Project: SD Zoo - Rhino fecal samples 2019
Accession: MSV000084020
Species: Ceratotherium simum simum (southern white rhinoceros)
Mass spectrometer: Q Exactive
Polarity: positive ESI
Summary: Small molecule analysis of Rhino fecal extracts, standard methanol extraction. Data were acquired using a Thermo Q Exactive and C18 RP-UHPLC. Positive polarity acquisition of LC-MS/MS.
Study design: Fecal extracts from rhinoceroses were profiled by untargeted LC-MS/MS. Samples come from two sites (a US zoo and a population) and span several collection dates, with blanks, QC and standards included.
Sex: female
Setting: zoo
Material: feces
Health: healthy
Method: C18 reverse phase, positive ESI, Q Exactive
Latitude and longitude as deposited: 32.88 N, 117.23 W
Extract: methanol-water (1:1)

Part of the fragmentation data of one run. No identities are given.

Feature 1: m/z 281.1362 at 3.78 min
72.081	20
81.070	9
93.070	8
124.048	8
161.060	8
245.154	8
263.068	18
263.163	27
281.136	100

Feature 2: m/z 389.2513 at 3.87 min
104.070	7
334.711	4
389.250	100

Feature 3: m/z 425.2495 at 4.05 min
71.023	5
84.081	5
88.069	6
91.054	5
93.070	7
101.061	6
112.076	7
123.042	5
130.088	5
147.044	6
177.054	6
300.184	19
364.911	6
425.251	100

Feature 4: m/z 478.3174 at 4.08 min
91.864	5
306.206	28
332.317	6
345.391	5
478.319	100

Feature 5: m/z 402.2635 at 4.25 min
70.900	5
81.000	5
81.070	7
119.049	18
120.053	8
123.042	18
137.059	7
284.201	8
302.211	13
365.193	7
367.208	14
402.267	100

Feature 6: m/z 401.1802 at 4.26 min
69.034	4
81.034	6
83.050	4
85.907	4
86.013	4
119.049	100
119.086	4
120.053	4
123.041	19
137.058	10
197.078	7
365.194	5

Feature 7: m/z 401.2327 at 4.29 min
81.070	15
112.048	14
119.049	100
123.042	75
137.058	40
197.078	25
211.094	22
229.079	16
254.186	18
315.883	15
365.194	41
368.936	15
401.229	82

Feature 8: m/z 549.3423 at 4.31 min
84.081	2
123.042	2
126.091	1
137.058	1
178.001	1
227.154	3
241.171	1
255.974	1
271.145	1
285.160	2
299.141	2
299.175	47
300.183	100
301.188	11
424.260	8
425.267	11
549.342	25

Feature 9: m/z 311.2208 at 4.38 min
55.055	8
57.034	7
67.055	14
69.070	15
79.054	13
81.070	23
83.086	15
91.054	8
93.070	20
95.085	30
97.101	19
99.081	8
105.070	12
107.086	62
109.101	12
119.086	13
121.101	12
123.042	11
123.081	7
125.096	17
133.101	15
139.111	6
145.101	13
147.117	8
159.117	9
185.133	14
189.113	14
221.154	13
237.110	14
257.190	13
275.201	86
276.204	8
287.117	7
292.199	6
293.211	14
311.219	100

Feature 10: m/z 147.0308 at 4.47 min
64.928	2
84.081	2
91.054	4
97.008	4
105.070	4
105.954	1
119.049	4
119.086	6
122.019	6
123.023	1
123.965	11
124.015	100
125.018	1
130.029	3
142.026	13
147.031	3

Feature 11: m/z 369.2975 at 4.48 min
112.975	2
123.042	4
159.988	2
209.079	9
246.988	2
342.908	2
369.298	100

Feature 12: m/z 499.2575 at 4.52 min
213.080	2
231.090	2
239.096	3
251.095	5
257.106	2
269.106	29
270.110	2
287.117	88
288.120	6
305.127	100
306.131	6
310.133	1
323.138	2
328.141	1
499.258	28

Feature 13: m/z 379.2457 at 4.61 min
72.081	3
107.086	3
147.081	3
167.005	3
169.936	3
192.215	3
379.247	100

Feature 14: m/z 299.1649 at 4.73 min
113.023	7
159.081	7
164.828	5
175.807	6
209.078	7
211.149	7
255.133	12
299.165	100

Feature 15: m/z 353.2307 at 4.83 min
69.070	5
81.070	7
123.042	11
152.889	6
193.085	10
207.783	7
209.077	7
335.220	13
353.228	100

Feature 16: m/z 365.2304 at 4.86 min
70.949	2
79.111	2
95.086	3
112.002	3
211.100	3
217.182	2
227.913	3
365.229	100

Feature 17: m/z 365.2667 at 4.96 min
126.053	3
240.231	1
262.214	2
300.004	1
307.272	3
347.257	2
365.267	100

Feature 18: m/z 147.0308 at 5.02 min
64.928	3
91.054	2
97.008	4
105.070	2
105.954	1
119.049	3
119.086	3
122.019	6
123.023	1
123.964	17
124.015	100
125.018	1
130.029	3
142.026	15
147.031	4

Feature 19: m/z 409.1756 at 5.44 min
63.908	4
123.041	7
176.878	6
203.160	6
237.109	11
409.175	100

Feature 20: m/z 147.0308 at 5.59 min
64.928	4
91.054	2
97.008	5
105.070	2
105.954	2
119.050	3
119.085	3
122.020	5
123.023	1
123.964	26
124.015	100
130.029	2
142.026	14
147.031	4

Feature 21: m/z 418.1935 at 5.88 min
56.965	16
123.042	7
155.000	4
170.963	17
188.974	18
281.178	7
295.196	21
299.189	41
313.205	11
317.201	22
359.158	9
377.167	76
378.169	8
395.177	100
396.183	7
413.187	9

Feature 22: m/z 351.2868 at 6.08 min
57.026	4
70.936	4
123.042	7
124.846	3
127.127	4
132.171	4
177.139	4
179.068	4
197.998	4
219.939	4
237.110	7
293.137	11
351.287	100

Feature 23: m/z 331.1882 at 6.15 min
51.060	6
72.923	6
81.965	7
124.167	7
184.942	7
270.230	10
331.188	100

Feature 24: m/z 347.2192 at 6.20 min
223.958	4
347.220	100

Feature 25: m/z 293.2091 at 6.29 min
69.070	11
72.902	5
81.070	18
83.086	6
85.064	6
93.070	8
95.086	12
107.086	11
109.101	10
119.086	8
123.041	12
149.095	6
179.068	13
233.118	6
235.094	17
266.153	7
275.201	13
293.208	100

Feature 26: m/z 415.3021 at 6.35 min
89.053	3
98.975	3
115.037	36
119.085	18
123.041	6
159.137	3
189.214	3
361.424	3
373.225	4
415.303	100

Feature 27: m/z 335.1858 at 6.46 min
75.883	22
79.102	23
229.202	31
278.741	27
294.695	28
335.184	100

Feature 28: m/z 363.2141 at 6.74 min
56.003	1
90.977	11
96.944	2
99.984	2
158.965	3
165.794	2
228.796	2
351.426	2
363.214	100

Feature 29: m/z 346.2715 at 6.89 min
178.886	5
346.274	100

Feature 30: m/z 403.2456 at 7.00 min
58.946	4
64.926	4
124.908	5
147.042	13
204.112	10
247.804	5
318.180	25
343.220	7
375.251	10
376.059	6
403.242	100

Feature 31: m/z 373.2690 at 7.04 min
57.938	4
106.879	5
130.913	4
283.264	37
284.268	8
373.270	100

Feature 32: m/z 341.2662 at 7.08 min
89.975	2
95.085	5
123.042	10
165.796	3
181.083	6
193.083	3
197.078	4
209.079	10
211.095	4
232.085	3
341.267	100

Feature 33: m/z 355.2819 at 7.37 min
72.938	5
73.959	5
82.945	7
86.088	5
113.889	6
123.042	13
181.084	7
195.099	7
223.092	7
355.283	100

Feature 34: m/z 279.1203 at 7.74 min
64.978	13
80.948	7
81.070	16
95.085	17
109.101	11
123.116	8
191.104	10
221.115	19
279.120	100

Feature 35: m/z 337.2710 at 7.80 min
64.978	42
84.968	5
112.034	6
117.130	6
123.042	13
177.089	9
194.769	6
200.952	8
337.271	100

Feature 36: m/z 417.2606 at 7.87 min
57.969	6
64.978	7
83.867	7
114.103	7
147.042	26
193.030	7
332.195	31
343.019	7
348.232	9
417.259	100

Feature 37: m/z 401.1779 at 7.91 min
123.042	33
137.057	20
167.169	6
181.083	7
197.078	7
210.066	6
211.094	9
273.707	6
311.294	100
312.298	33
401.177	8

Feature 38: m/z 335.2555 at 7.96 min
69.045	3
123.080	3
267.193	3
277.140	5
335.255	100

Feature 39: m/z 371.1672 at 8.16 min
72.906	4
73.047	25
79.921	4
86.910	5
90.906	4
91.057	100
111.080	5
123.042	24
125.021	5
163.840	6
167.055	5
197.078	8
204.103	5
205.869	5
209.078	17
211.093	6
215.273	5
223.094	13
253.908	5
268.978	11
281.034	5
285.010	36
286.009	12
291.157	5
303.017	11
355.071	30
371.167	16

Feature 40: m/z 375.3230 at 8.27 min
109.101	7
183.049	6
289.832	7
312.016	6
375.324	100
